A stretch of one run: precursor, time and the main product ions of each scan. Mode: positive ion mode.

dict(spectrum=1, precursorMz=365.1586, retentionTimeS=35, mz_array=np.array([187.9557, 305.1681, 321.1274, 363.1619, 365.1574]), intensity_array=np.array([40, 41, 45, 794, 999]))

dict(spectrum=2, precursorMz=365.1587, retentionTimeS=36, mz_array=np.array([305.1595, 363.1655, 365.1584]), intensity_array=np.array([83, 829, 999]))

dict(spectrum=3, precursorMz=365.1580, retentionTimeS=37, mz_array=np.array([305.1664, 363.1624, 365.1582]), intensity_array=np.array([52, 911, 999]))

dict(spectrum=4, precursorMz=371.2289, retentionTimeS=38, mz_array=np.array([81.0668, 84.0801, 87.0454, 89.0596, 112.1188, 113.1297, 119.0843, 129.0577, 133.0870, 142.0846, 147.0655, 147.1091, 147.1231, 156.1047, 161.1321, 177.1133, 178.1249, 179.1793, 194.0958, 197.0937, 222.1448, 229.1583, 260.0218, 270.1474, 283.1776, 285.0967, 318.8801, 325.1161, 327.1951, 331.0456, 342.9055, 344.4175, 351.1224, 355.1634, 369.1890, 371.2297]), intensity_array=np.array([74, 109, 126, 999, 83, 70, 68, 281, 784, 68, 219, 83, 79, 66, 115, 426, 70, 66, 92, 81, 66, 68, 83, 74, 119, 77, 81, 68, 104, 75, 66, 96, 89, 74, 70, 162]))

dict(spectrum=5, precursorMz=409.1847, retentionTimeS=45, mz_array=np.array([85.0453, 121.0866, 220.1144, 233.1655, 247.1570, 276.9859, 278.1490, 282.9347, 300.0270, 315.1393, 336.8575, 349.1785, 363.1808, 365.1393, 365.9119, 368.8390, 407.1302, 407.1902, 407.2796, 409.1835]), intensity_array=np.array([26, 36, 26, 24, 28, 24, 42, 31, 26, 27, 26, 26, 52, 31, 24, 25, 26, 591, 50, 999]))

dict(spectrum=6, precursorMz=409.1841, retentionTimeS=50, mz_array=np.array([339.2209, 349.1843, 407.1222, 407.1882, 409.1842]), intensity_array=np.array([35, 33, 29, 652, 999]))

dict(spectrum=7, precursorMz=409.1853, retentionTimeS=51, mz_array=np.array([349.1833, 407.1910, 409.1841]), intensity_array=np.array([57, 699, 999]))

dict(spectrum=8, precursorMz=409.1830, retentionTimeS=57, mz_array=np.array([121.1007, 133.0614, 208.1254, 211.0063, 219.9168, 253.0358, 295.1319, 322.0771, 349.1832, 350.8387, 361.1814, 365.1814, 407.1374, 407.1862, 407.2864, 409.1852]), intensity_array=np.array([47, 38, 38, 37, 38, 42, 38, 40, 169, 42, 57, 38, 37, 919, 39, 999]))

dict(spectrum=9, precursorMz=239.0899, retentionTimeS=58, mz_array=np.array([84.0821, 89.0615, 106.0609, 113.9666, 129.0576, 144.9954, 163.0797, 166.9969, 175.1231, 196.9689, 211.0105, 214.9382, 219.8733, 220.1036, 233.0112, 233.9238, 239.0900]), intensity_array=np.array([102, 310, 57, 159, 143, 143, 90, 135, 175, 143, 94, 114, 110, 143, 98, 61, 999]))

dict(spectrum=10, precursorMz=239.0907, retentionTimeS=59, mz_array=np.array([81.0318, 84.0837, 89.0581, 109.0659, 113.9627, 116.0054, 117.0553, 120.0823, 130.0632, 134.0478, 142.9669, 144.0764, 150.9113, 168.9112, 174.9877, 175.0692, 187.9253, 195.1229, 202.8822, 204.9497, 205.0306, 211.0755, 211.9551, 215.9126, 216.9198, 221.0905, 222.0479, 239.0900]), intensity_array=np.array([90, 104, 73, 87, 70, 79, 34, 112, 62, 95, 70, 45, 70, 67, 84, 135, 98, 73, 65, 132, 90, 53, 93, 76, 90, 135, 62, 999]))

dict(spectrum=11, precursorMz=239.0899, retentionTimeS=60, mz_array=np.array([81.0746, 89.0585, 119.0577, 132.9655, 133.0892, 141.0747, 160.9162, 170.9415, 179.0654, 180.1181, 184.1086, 201.8689, 203.8796, 204.9450, 220.0913, 221.1272, 235.8919, 237.1019, 239.0905]), intensity_array=np.array([86, 289, 90, 211, 168, 164, 86, 138, 77, 90, 108, 112, 103, 86, 108, 547, 155, 73, 999]))

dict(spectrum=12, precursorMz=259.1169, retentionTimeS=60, mz_array=np.array([84.9592, 86.0999, 100.1110, 116.0573, 142.9452, 143.0389, 144.9596, 170.9411, 175.9796, 188.0676, 189.9366, 199.9741, 201.0182, 201.9459, 208.0412, 215.0860, 223.0660, 224.0592, 235.0509, 236.0020, 238.0392, 240.1637, 240.1855, 241.0312, 247.0348, 252.9715, 253.0572, 254.0121, 257.2425, 257.2845, 259.1153]), intensity_array=np.array([92, 198, 115, 121, 75, 161, 86, 98, 126, 92, 86, 72, 103, 75, 66, 49, 98, 43, 273, 75, 86, 63, 95, 86, 89, 112, 118, 80, 181, 46, 999]))

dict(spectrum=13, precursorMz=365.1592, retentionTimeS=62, mz_array=np.array([86.0958, 94.0360, 116.0708, 120.0823, 132.9703, 141.0926, 149.0043, 165.0359, 187.1058, 188.8931, 191.0007, 193.1034, 201.0459, 204.9045, 224.9812, 229.0018, 235.0263, 241.0092, 257.0424, 268.0985, 274.1267, 276.1710, 291.0892, 296.0327, 319.0227, 319.2038, 325.0324, 335.1204, 341.0792, 343.0655, 347.1752, 349.9390, 357.0274, 363.1041, 363.1643, 365.1600]), intensity_array=np.array([99, 99, 110, 88, 77, 108, 86, 80, 97, 110, 83, 149, 86, 75, 88, 110, 108, 121, 135, 88, 83, 108, 77, 77, 77, 108, 97, 77, 83, 77, 97, 102, 119, 207, 999, 759]))

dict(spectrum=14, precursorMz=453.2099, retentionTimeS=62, mz_array=np.array([81.0346, 87.0458, 123.1167, 124.0606, 135.0453, 141.9942, 145.0158, 155.1417, 172.1492, 191.1116, 210.9865, 214.0502, 224.1177, 237.0916, 241.0055, 251.0834, 256.0292, 266.1125, 293.9885, 307.0059, 309.1010, 317.0710, 338.6754, 341.2469, 348.0248, 360.8687, 366.0306, 370.0840, 372.7454, 375.8520, 377.2566, 394.2214, 415.7811, 429.3058, 451.2123, 453.2056]), intensity_array=np.array([50, 50, 62, 59, 51, 67, 75, 44, 50, 64, 54, 53, 62, 62, 65, 92, 45, 67, 75, 62, 86, 47, 95, 44, 51, 45, 58, 64, 53, 59, 48, 56, 54, 48, 641, 999]))

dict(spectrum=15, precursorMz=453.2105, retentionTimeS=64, mz_array=np.array([138.9576, 152.9423, 159.1003, 162.9661, 163.0211, 164.0686, 182.9780, 203.0267, 216.8660, 239.0987, 254.0158, 273.8206, 275.0323, 291.9760, 301.6942, 341.2371, 342.9464, 349.1510, 359.2449, 363.0615, 381.3977, 382.3131, 384.9625, 393.2880, 394.8491, 395.2171, 402.8578, 410.6888, 411.1704, 415.0839, 450.2391, 450.6918, 451.0320, 451.1589, 451.2193, 453.2107]), intensity_array=np.array([31, 48, 48, 35, 38, 47, 35, 42, 47, 43, 53, 45, 43, 37, 43, 58, 45, 41, 60, 34, 32, 55, 61, 76, 37, 40, 37, 58, 43, 38, 43, 55, 35, 32, 444, 999]))

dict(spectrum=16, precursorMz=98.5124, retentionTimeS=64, mz_array=np.array([87.0048, 95.0101, 96.0104]), intensity_array=np.array([999, 107, 493]))

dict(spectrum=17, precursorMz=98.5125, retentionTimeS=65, mz_array=np.array([78.0002, 86.0104, 87.0058, 88.0204, 95.0118, 96.0112, 97.0077]), intensity_array=np.array([185, 149, 556, 226, 483, 999, 197]))

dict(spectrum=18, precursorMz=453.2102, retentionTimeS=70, mz_array=np.array([93.0674, 117.9636, 137.0954, 173.0308, 177.0131, 178.9987, 187.0453, 187.9188, 188.1087, 208.0614, 219.0117, 226.9082, 229.0051, 238.0437, 239.0892, 243.0380, 258.9722, 266.9338, 273.0349, 274.8594, 275.1117, 287.1452, 294.8814, 296.0269, 336.8039, 358.2424, 369.7660, 375.2121, 393.2081, 394.2093, 401.0848, 405.8335, 407.2042, 427.7764, 451.2126, 453.2107]), intensity_array=np.array([30, 32, 32, 37, 41, 30, 29, 33, 56, 28, 28, 49, 39, 34, 36, 28, 36, 37, 38, 31, 36, 32, 36, 30, 41, 30, 31, 35, 60, 34, 50, 51, 30, 34, 371, 999]))

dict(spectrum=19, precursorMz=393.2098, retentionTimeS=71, mz_array=np.array([120.0808, 121.0290, 136.0703, 149.0220, 150.0309, 152.9987, 180.0064, 187.0097, 188.0065, 200.1305, 222.0708, 239.0777, 243.0679, 244.8933, 249.1645, 250.0065, 280.8255, 281.1080, 283.1002, 289.0674, 301.9960, 307.1307, 321.0574, 321.1914, 325.1446, 327.1604, 331.9353, 333.1200, 345.1084, 347.1941, 349.1974, 364.9669, 367.8108, 375.2133, 391.2006, 393.2101]), intensity_array=np.array([31, 16, 22, 86, 34, 16, 18, 16, 17, 16, 19, 19, 17, 19, 25, 17, 15, 32, 15, 24, 17, 16, 16, 20, 22, 21, 15, 22, 17, 37, 17, 16, 20, 15, 31, 999]))

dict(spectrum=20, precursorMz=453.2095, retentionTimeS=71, mz_array=np.array([97.9675, 132.0441, 133.0195, 148.1114, 158.0665, 158.1015, 168.0662, 188.9965, 189.0401, 197.9363, 217.0150, 221.0673, 239.0908, 240.8584, 274.1165, 284.8263, 295.1130, 309.1435, 314.9951, 315.8305, 322.1368, 325.0617, 333.2198, 342.8640, 347.1624, 379.1496, 393.2104, 404.0924, 407.9764, 429.3712, 432.1371, 434.8051, 450.5175, 451.2167, 451.6746, 453.2131]), intensity_array=np.array([26, 51, 45, 35, 51, 32, 42, 33, 37, 38, 47, 34, 94, 34, 33, 48, 30, 50, 37, 42, 34, 39, 38, 39, 35, 27, 53, 40, 35, 37, 27, 33, 48, 439, 40, 999]))

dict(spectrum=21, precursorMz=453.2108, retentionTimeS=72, mz_array=np.array([153.0384, 159.0148, 176.9793, 177.8596, 180.0175, 183.9979, 192.0679, 193.1078, 218.8804, 222.9953, 239.0793, 275.8774, 276.0710, 290.0846, 308.8940, 323.0334, 333.1806, 341.2546, 351.0033, 372.0762, 377.0602, 380.1656, 383.3271, 393.2090, 425.0648, 435.1873, 447.9872, 451.2172, 453.2116]), intensity_array=np.array([37, 41, 32, 37, 45, 40, 39, 38, 31, 38, 33, 31, 37, 37, 37, 42, 32, 46, 69, 37, 32, 31, 67, 106, 33, 37, 32, 774, 999]))

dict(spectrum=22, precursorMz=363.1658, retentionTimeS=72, mz_array=np.array([98.0382, 116.0703, 123.1189, 134.0935, 134.9987, 146.0570, 146.0859, 150.0910, 175.0142, 191.8773, 191.9882, 192.0121, 193.0208, 200.8540, 203.0535, 207.0585, 234.9927, 243.9887, 248.0396, 255.2258, 256.0984, 260.9383, 273.0016, 280.8734, 296.0239, 305.1629, 305.8821, 306.1520, 322.3790, 343.1993, 351.0400, 359.2309, 361.1340, 361.1785, 361.2571, 363.1644]), intensity_array=np.array([37, 33, 48, 52, 44, 33, 53, 63, 50, 49, 34, 33, 33, 31, 41, 44, 36, 42, 43, 36, 44, 38, 52, 33, 42, 81, 31, 39, 45, 34, 44, 33, 52, 129, 34, 999]))

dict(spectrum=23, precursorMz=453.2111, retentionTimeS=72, mz_array=np.array([84.0810, 97.0634, 133.0850, 155.0760, 183.1261, 192.9099, 201.0076, 225.0639, 233.9891, 234.8312, 258.9305, 282.1432, 285.0006, 308.1409, 334.1326, 336.9464, 337.6740, 339.1827, 357.4075, 379.9246, 393.2112, 413.2645, 423.0584, 423.1711, 426.9132, 428.7623, 435.1260, 451.2147, 453.2118]), intensity_array=np.array([47, 39, 38, 34, 51, 35, 50, 43, 30, 33, 44, 56, 31, 42, 50, 30, 31, 42, 38, 44, 137, 30, 35, 69, 30, 29, 38, 657, 999]))

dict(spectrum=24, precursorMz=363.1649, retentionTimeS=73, mz_array=np.array([111.0428, 116.0704, 126.0912, 138.0958, 144.9555, 146.0639, 169.0712, 195.0432, 213.1585, 220.1522, 227.0342, 243.1488, 248.1442, 282.0039, 285.9583, 287.1197, 290.8784, 305.0750, 305.1677, 313.0734, 315.1472, 316.0668, 318.9111, 319.1375, 321.9503, 326.1891, 334.2433, 337.7296, 344.9971, 346.1688, 350.9178, 353.8794, 356.1386, 359.2552, 361.1518, 363.1642]), intensity_array=np.array([34, 28, 29, 28, 38, 29, 35, 28, 28, 25, 34, 28, 30, 39, 28, 28, 46, 32, 31, 30, 30, 32, 27, 37, 28, 28, 32, 31, 54, 31, 28, 29, 28, 31, 40, 999]))

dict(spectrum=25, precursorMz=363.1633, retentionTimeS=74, mz_array=np.array([86.8931, 95.0834, 119.0600, 121.0828, 132.9992, 143.0779, 150.0204, 155.0716, 161.0348, 181.0453, 182.1313, 204.0335, 219.8505, 227.2032, 233.1260, 247.1125, 247.9939, 249.9712, 253.0159, 255.2440, 269.0839, 273.1846, 284.9331, 297.8796, 299.0565, 303.2677, 303.9622, 316.1319, 321.0160, 322.9742, 330.8242, 333.1494, 340.2213, 345.0284, 360.3057, 363.1643]), intensity_array=np.array([70, 63, 106, 63, 76, 87, 65, 53, 59, 49, 68, 46, 61, 49, 46, 89, 57, 70, 57, 57, 53, 63, 61, 51, 66, 61, 51, 46, 47, 65, 59, 46, 46, 63, 87, 999]))

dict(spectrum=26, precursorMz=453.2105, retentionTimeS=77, mz_array=np.array([116.0705, 119.0485, 122.0662, 133.9680, 136.0799, 140.9974, 141.0234, 159.0774, 182.0867, 199.1779, 209.0667, 227.9833, 228.8864, 237.9895, 239.0900, 251.0331, 257.8180, 277.1081, 290.9156, 294.0083, 339.2243, 340.2250, 343.2368, 359.2369, 360.9141, 373.2144, 381.9607, 393.2126, 393.3968, 394.2248, 395.2206, 408.9301, 410.2026, 451.2112, 451.4316, 453.2124]), intensity_array=np.array([25, 23, 25, 36, 30, 23, 23, 21, 29, 42, 29, 28, 24, 26, 76, 27, 26, 26, 34, 27, 24, 24, 23, 37, 24, 25, 20, 70, 19, 26, 41, 28, 35, 332, 30, 999]))

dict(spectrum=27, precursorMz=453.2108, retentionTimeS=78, mz_array=np.array([84.0445, 89.0591, 131.0079, 152.1063, 173.1259, 187.9781, 190.0904, 191.0154, 200.1232, 209.0304, 213.9943, 215.0275, 217.0891, 239.0847, 243.0920, 256.0447, 279.0346, 299.1938, 317.1548, 333.1562, 341.0180, 344.8728, 346.0512, 350.8876, 366.8811, 369.4393, 381.8919, 382.0072, 393.2115, 393.2936, 404.3237, 407.1542, 408.8334, 451.1620, 451.2166, 453.2109]), intensity_array=np.array([44, 34, 54, 34, 46, 40, 32, 40, 34, 42, 52, 49, 32, 32, 48, 49, 48, 41, 55, 42, 34, 42, 41, 43, 48, 53, 46, 42, 113, 35, 48, 40, 54, 36, 555, 999]))

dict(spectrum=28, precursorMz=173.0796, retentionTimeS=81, mz_array=np.array([84.9634, 90.9035, 123.1121, 125.9611, 131.9304, 140.0010, 142.0457, 145.9845, 148.9761, 149.9410, 149.9645, 150.0133, 155.9729, 173.0770]), intensity_array=np.array([112, 107, 152, 157, 282, 157, 166, 143, 148, 139, 148, 121, 130, 999]))

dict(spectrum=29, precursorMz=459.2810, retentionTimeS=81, mz_array=np.array([86.0962, 89.0588, 133.0855, 134.0943, 134.9805, 148.0798, 149.0174, 177.1127, 181.0156, 192.0668, 194.0078, 213.0479, 221.1379, 231.1563, 237.0130, 239.0990, 239.8036, 244.0346, 250.9720, 251.8123, 252.8573, 265.0366, 283.1742, 297.2106, 314.8690, 336.9297, 394.7964, 397.1155, 413.0869, 415.2496, 421.6650, 432.8876, 434.0046, 443.7425, 456.2279, 459.2756]), intensity_array=np.array([119, 999, 477, 169, 130, 107, 80, 326, 89, 101, 101, 68, 113, 80, 98, 83, 74, 95, 145, 98, 92, 122, 77, 157, 92, 95, 83, 98, 71, 151, 80, 107, 101, 65, 104, 142]))

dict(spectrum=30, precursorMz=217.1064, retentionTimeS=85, mz_array=np.array([82.0547, 89.0623, 92.8998, 97.0656, 121.0270, 129.0007, 140.9924, 144.0190, 155.0702, 173.0811, 174.0708, 182.0342, 199.0852, 217.1063]), intensity_array=np.array([109, 126, 116, 119, 156, 99, 51, 48, 82, 245, 177, 92, 37, 999]))

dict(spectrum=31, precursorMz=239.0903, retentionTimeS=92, mz_array=np.array([89.0600, 133.0849, 140.9530, 155.9677, 164.0676, 167.0840, 175.0014, 177.9511, 183.9999, 193.0088, 200.9936, 215.9419, 216.0309, 217.0479, 221.2254, 229.9541, 237.0293, 239.0916]), intensity_array=np.array([292, 72, 62, 77, 65, 55, 110, 86, 53, 84, 93, 79, 304, 84, 91, 67, 74, 999]))

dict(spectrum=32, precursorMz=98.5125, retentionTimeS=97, mz_array=np.array([74.9524, 86.0076, 87.0052, 88.0251, 88.9579, 95.0118, 96.0099]), intensity_array=np.array([81, 93, 999, 110, 110, 293, 755]))

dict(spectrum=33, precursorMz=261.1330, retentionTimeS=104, mz_array=np.array([101.0662, 129.0555, 141.1225, 143.1071, 154.1006, 165.0653, 171.0976, 196.1452, 198.1870, 208.1092, 221.9337, 227.1156, 236.8811, 238.9998]), intensity_array=np.array([878, 465, 482, 500, 620, 654, 999, 517, 689, 585, 414, 362, 396, 327]))

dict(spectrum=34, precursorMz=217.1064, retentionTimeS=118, mz_array=np.array([95.0870, 111.0444, 113.9109, 114.1294, 126.0848, 136.9633, 146.9618, 151.9467, 154.9910, 169.9480, 173.0799, 182.9118, 185.0937, 187.9238, 205.8911, 215.0861, 217.1036]), intensity_array=np.array([100, 106, 63, 55, 55, 145, 74, 66, 55, 95, 55, 77, 95, 69, 71, 106, 999]))

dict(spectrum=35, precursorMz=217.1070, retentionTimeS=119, mz_array=np.array([100.9433, 118.0857, 129.0585, 129.9852, 131.9706, 139.8516, 141.9979, 151.9347, 153.9564, 163.1098, 174.9351, 202.9505, 217.1080]), intensity_array=np.array([86, 76, 138, 142, 86, 76, 93, 76, 86, 80, 93, 55, 999]))

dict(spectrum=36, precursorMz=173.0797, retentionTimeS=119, mz_array=np.array([83.9300, 84.9589, 90.9055, 116.0059, 131.0821, 131.9331, 140.9521, 148.9435, 149.9469, 149.9890, 150.0153, 165.8795, 173.0812]), intensity_array=np.array([119, 95, 112, 122, 126, 370, 112, 82, 143, 44, 92, 99, 999]))

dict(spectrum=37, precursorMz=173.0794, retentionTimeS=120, mz_array=np.array([77.0372, 107.9529, 108.9123, 113.9371, 122.0207, 124.1203, 130.9674, 131.9972, 148.9821, 149.9402, 150.0152, 150.0795, 151.9536, 154.9400, 155.8827, 156.2032, 162.0042, 166.9789, 167.9519, 169.9481, 173.0807]), intensity_array=np.array([137, 118, 114, 110, 384, 161, 141, 172, 110, 102, 137, 153, 192, 145, 157, 74, 47, 98, 71, 102, 999]))

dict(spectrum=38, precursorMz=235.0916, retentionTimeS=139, mz_array=np.array([82.0173, 89.0587, 100.9694, 116.9639, 134.0297, 134.9744, 135.9728, 137.0336, 138.0294, 139.0516, 142.9771, 146.0408, 147.0388, 150.9657, 156.0438, 160.0468, 160.9891, 163.0241, 176.0641, 176.9862, 177.0157, 177.9829, 179.0018, 182.0579, 193.0180, 204.0063, 204.0716, 205.0155, 206.0189, 207.0173, 207.0561, 213.0785, 222.0191, 223.0254, 231.0298, 235.0912]), intensity_array=np.array([53, 103, 51, 154, 55, 192, 49, 54, 83, 50, 68, 106, 489, 175, 52, 258, 151, 54, 45, 157, 51, 54, 691, 414, 89, 60, 326, 596, 79, 151, 55, 387, 48, 222, 69, 999]))

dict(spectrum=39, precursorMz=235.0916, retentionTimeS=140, mz_array=np.array([89.0576, 116.9629, 125.0285, 128.9860, 132.0348, 132.9578, 132.9973, 133.0889, 134.9742, 138.0343, 138.1844, 139.0547, 147.0390, 158.9731, 160.0452, 160.9884, 161.0663, 174.9895, 176.9916, 179.0010, 181.0650, 182.0589, 188.9578, 192.0103, 203.0124, 203.0700, 204.0730, 205.0167, 206.0173, 210.0217, 213.0805, 222.0159, 223.0286, 226.0483, 235.0912]), intensity_array=np.array([46, 144, 75, 36, 33, 87, 46, 59, 220, 66, 36, 69, 583, 47, 270, 80, 77, 45, 121, 475, 69, 164, 39, 40, 35, 36, 150, 308, 68, 41, 153, 68, 98, 36, 999]))

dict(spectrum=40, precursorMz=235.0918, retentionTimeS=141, mz_array=np.array([103.0426, 107.9292, 116.9611, 117.0384, 118.9779, 124.0012, 125.0240, 134.9699, 139.0542, 144.0525, 147.0394, 148.0581, 151.9754, 152.0616, 153.1021, 159.0515, 160.0432, 161.0657, 161.9928, 163.0290, 163.9792, 168.0599, 176.9822, 177.0050, 179.0011, 182.0610, 183.0802, 191.0446, 195.0206, 204.0459, 204.0723, 205.0155, 205.0943, 213.0734, 232.0534, 235.0912]), intensity_array=np.array([85, 106, 104, 97, 85, 83, 120, 85, 224, 164, 870, 145, 97, 102, 95, 99, 175, 318, 90, 102, 125, 99, 111, 120, 508, 697, 99, 81, 95, 83, 155, 468, 210, 254, 83, 999]))

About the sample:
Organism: Homo sapiens
Instrument: maXis
Study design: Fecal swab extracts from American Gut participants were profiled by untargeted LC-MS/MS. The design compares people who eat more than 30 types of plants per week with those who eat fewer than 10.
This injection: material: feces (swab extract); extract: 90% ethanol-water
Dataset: AMG Veg 500 09222016
